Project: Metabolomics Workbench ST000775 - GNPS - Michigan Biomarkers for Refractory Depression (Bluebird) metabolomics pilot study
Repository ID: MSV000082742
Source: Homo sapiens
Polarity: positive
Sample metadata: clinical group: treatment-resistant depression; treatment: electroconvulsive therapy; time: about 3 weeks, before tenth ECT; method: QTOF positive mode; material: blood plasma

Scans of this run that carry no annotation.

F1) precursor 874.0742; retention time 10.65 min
m/z|Abundance
574.4832|30
575.5075|100
576.5062|68
577.5247|46
599.5031|22
600.5107|29
601.5183|71
602.5205|24
603.5284|16
856.7562|18

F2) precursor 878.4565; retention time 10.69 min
m/z|Abundance
576.5057|12
577.5158|52
578.5197|100
579.5228|75
580.5356|9
581.5394|7
603.5327|27
604.5356|72
605.5391|59
861.7764|7

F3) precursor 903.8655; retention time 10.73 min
m/z|Abundance
578.5207|16
601.5182|25
602.5216|49
603.5331|60
604.5359|100
605.5490|22
606.5523|43
629.5485|12
630.5522|27
886.7925|19

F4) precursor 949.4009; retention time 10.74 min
m/z|Abundance
611.8961|2
612.8809|18
613.8912|13
644.9442|38
645.9269|5
645.9506|14
645.9785|3
949.4024|100

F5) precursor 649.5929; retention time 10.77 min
m/z|Abundance
175.1467|1
243.2092|1
273.2609|1
347.2925|2
361.3092|10
369.3503|27
373.3090|7
387.3220|1
441.3727|1
649.5872|100

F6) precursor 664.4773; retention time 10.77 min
m/z|Abundance
369.3519|100
496.2812|4
629.5311|6

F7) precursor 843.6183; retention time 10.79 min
m/z|Abundance
195.0352|100
843.6210|15

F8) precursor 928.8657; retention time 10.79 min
m/z|Abundance
577.5176|33
579.5312|29
601.5157|15
603.5336|24
605.5482|99
627.5333|88
629.5488|100
631.5609|26
655.5651|65
911.8028|62

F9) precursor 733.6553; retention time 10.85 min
m/z|Abundance
59.0623|29
184.0714|24
716.5166|3
733.6550|100

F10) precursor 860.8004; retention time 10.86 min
m/z|Abundance
537.5278|11
561.5229|50
563.5338|96
573.4781|7
575.4996|21
587.5375|100
589.5472|18
601.5173|19
843.7797|27
857.7544|11

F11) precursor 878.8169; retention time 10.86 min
m/z|Abundance
265.2529|5
551.5014|25
577.5136|95
579.5281|79
605.5443|100
607.1599|6
607.5540|9
861.7859|9
875.9962|7
878.8076|53

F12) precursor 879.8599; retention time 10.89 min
m/z|Abundance
551.5042|6
552.5062|10
577.5181|67
578.5213|94
579.5332|63
580.5354|88
605.5490|70
606.5521|100
862.7922|7
876.9897|7

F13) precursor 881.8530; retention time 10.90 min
m/z|Abundance
551.5012|19
552.5056|31
578.5206|37
579.5264|69
580.5319|79
581.5393|53
582.5434|41
606.5521|38
607.5600|85
608.5645|100

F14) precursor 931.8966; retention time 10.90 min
m/z|Abundance
602.5216|29
603.5330|36
604.5374|59
630.5523|33
631.5653|59
632.5667|100
633.5812|24
634.5836|47
658.5833|35
914.8240|25

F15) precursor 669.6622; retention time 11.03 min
m/z|Abundance
369.3518|70
370.3555|100

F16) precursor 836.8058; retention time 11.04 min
m/z|Abundance
537.5211|42
549.4880|5
551.5020|6
563.5366|100
565.5543|13
577.5146|17
591.5656|5
819.7812|13

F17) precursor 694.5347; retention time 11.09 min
m/z|Abundance
369.3506|100
579.5320|70
694.5344|12

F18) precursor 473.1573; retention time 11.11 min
m/z|Abundance
116.9677|16
134.9789|5
195.0359|94
237.0828|100
279.0917|17
473.1583|18

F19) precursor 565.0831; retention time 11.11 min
m/z|Abundance
195.0361|26
310.9960|5
329.0067|12
371.0547|100
565.0819|11

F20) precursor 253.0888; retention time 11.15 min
m/z|Abundance
59.0630|41
116.9684|74
134.9789|6
195.0361|100
253.0899|13

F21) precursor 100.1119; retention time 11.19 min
m/z|Abundance
53.0427|6
55.0572|100
83.0879|79
100.1142|58

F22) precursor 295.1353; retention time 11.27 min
m/z|Abundance
116.9682|59
134.9785|7
195.0365|100
237.0835|99
295.1357|5

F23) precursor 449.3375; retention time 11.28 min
m/z|Abundance
59.0627|51
195.0345|40
196.0428|5
197.0472|11
232.9793|8
239.0031|9
254.1094|9
255.0862|7
388.9841|7
449.3374|100

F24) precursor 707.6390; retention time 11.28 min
m/z|Abundance
59.0626|100
217.0167|9
369.3596|25
380.2751|50

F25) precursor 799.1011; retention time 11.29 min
m/z|Abundance
217.0175|62
411.0461|100
605.0707|33
799.1041|16

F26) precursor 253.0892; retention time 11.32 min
m/z|Abundance
59.0633|45
116.9686|79
134.9785|6
195.0362|100
253.0872|15

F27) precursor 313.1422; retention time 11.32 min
m/z|Abundance
91.0554|85
105.0303|13
149.0227|100
205.0848|25
269.0380|10
284.0932|8
295.0891|8
295.2170|9
296.2024|13
313.1416|35

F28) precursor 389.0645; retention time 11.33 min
m/z|Abundance
116.9687|30
134.9797|4
195.0367|100
371.0547|23
389.0634|8

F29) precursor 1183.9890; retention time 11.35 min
m/z|Abundance
429.3723|85
430.3786|4
445.3675|29
1183.9924|100

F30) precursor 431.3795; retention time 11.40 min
m/z|Abundance
116.9682|19
195.0360|72
237.0833|100
431.3771|41

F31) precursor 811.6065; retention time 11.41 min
m/z|Abundance
184.0725|12
369.3497|12
383.2529|2
538.4943|6
551.4954|1
552.5065|2
751.5855|16
769.6069|3
808.9792|2
811.6047|100

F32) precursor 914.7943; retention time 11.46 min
m/z|Abundance
165.0908|13
429.3742|8
486.4285|22
914.7910|100

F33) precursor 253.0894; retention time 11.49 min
m/z|Abundance
59.0630|41
116.9683|74
134.9779|6
195.0360|100
253.0889|15

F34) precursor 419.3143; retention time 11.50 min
m/z|Abundance
71.0877|20
127.1477|19
149.0210|51
195.0346|20
275.1688|29
293.1803|25
299.0093|19
314.9888|29
384.3188|25
419.3119|100

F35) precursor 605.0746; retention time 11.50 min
m/z|Abundance
217.0179|100
411.0457|93
605.0715|12

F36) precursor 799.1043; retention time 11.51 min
m/z|Abundance
217.0177|59
411.0464|100
587.0682|5
605.0738|36
799.1031|16

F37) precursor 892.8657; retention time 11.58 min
m/z|Abundance
549.4812|8
577.5253|11
591.5561|10
593.5827|52
619.6008|100
621.6145|41
647.6339|16
827.6595|18
857.7093|17
875.8380|15

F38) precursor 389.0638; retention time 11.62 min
m/z|Abundance
116.9686|28
134.9784|4
195.0362|100
371.0544|21
389.0654|7

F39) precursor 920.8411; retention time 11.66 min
m/z|Abundance
369.3519|12
623.5713|100
647.5794|10
920.8344|91

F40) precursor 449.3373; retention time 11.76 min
m/z|Abundance
59.0626|75
116.9682|6
195.0363|25
196.0369|6
197.0433|7
255.0945|7
361.0327|11
388.9286|8
414.3662|6
449.3387|100

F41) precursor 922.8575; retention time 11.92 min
m/z|Abundance
369.3511|13
537.4873|5
623.5735|81
649.5928|36
651.6076|7
922.8516|100

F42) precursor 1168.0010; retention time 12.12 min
m/z|Abundance
429.3723|100
445.3660|41
503.4193|5
1167.9965|88

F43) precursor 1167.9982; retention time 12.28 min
m/z|Abundance
429.3715|100
445.3652|36
503.4203|4
1167.9948|73

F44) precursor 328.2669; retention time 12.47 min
m/z|Abundance
75.0268|23
116.9683|11
117.0727|13
195.0357|44
286.2191|32
293.2050|16
311.1593|7
311.2223|19
311.2942|14
328.2660|100

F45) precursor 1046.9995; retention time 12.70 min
m/z|Abundance
577.5132|1
633.5812|2
661.6114|22
689.6422|23
717.6744|2
747.7217|20
773.7302|2
1046.9969|100

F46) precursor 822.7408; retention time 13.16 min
m/z|Abundance
523.4705|13
537.4861|3
549.4859|37
551.4993|17
563.4963|3
577.5174|14
805.6846|2
822.7476|100

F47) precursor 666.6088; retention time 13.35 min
m/z|Abundance
369.3508|100

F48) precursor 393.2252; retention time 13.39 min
m/z|Abundance
149.0223|100
150.0264|54
151.0284|32
195.0349|52
217.0179|90
232.9793|25
272.9521|35
332.9535|33
333.0238|28
376.2588|69

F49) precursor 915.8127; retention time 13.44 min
m/z|Abundance
59.0627|5
253.0888|1
721.4853|10
721.5809|1
915.8107|100

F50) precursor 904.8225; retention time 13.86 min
m/z|Abundance
603.5353|15
604.5362|13
605.5439|34
627.5335|2
631.5634|2
887.6834|2
887.8011|3
904.8223|100

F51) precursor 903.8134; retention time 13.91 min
m/z|Abundance
603.5322|22
604.5380|48
886.7874|2
903.8155|100

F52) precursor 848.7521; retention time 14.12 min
m/z|Abundance
549.4854|76
551.5003|26
575.5011|100
577.5141|54
589.5114|5
603.5401|7

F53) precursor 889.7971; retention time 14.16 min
m/z|Abundance
59.0625|6
590.5126|1
653.5479|2
695.5809|1
804.5491|7
807.5579|1
807.5859|2
829.4437|1
829.9838|2
889.7929|100

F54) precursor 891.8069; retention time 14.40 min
m/z|Abundance
59.0627|6
591.5318|1
592.5331|1
806.5599|6
809.5767|1
809.6437|2
831.9150|1
831.9842|1
833.6826|1
891.8074|100

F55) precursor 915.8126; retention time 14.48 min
m/z|Abundance
59.0619|5
195.0343|1
721.4896|11
721.5447|1
912.8780|1
915.8094|100

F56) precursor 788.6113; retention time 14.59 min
m/z|Abundance
184.0724|16
185.0754|1
788.6118|100

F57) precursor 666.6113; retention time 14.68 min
m/z|Abundance
369.3519|100
606.9918|4
666.6185|36

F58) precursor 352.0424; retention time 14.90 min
m/z|Abundance
146.8743|15
148.8892|20
232.9192|6
232.9829|100
237.0821|5
250.9938|18
292.0209|12
293.0050|59
311.0163|13
352.0435|17

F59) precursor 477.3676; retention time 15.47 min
m/z|Abundance
59.0628|37
195.0339|24
217.0155|18
283.2246|11
345.0957|17
416.9736|26
417.0536|55
442.3216|13
460.2703|20
477.3714|100

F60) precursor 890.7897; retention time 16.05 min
m/z|Abundance
59.0629|4
591.4871|1
591.5258|3
603.5384|2
617.5201|1
808.5771|3
830.4575|3
830.5186|1
832.5779|2
890.7984|100
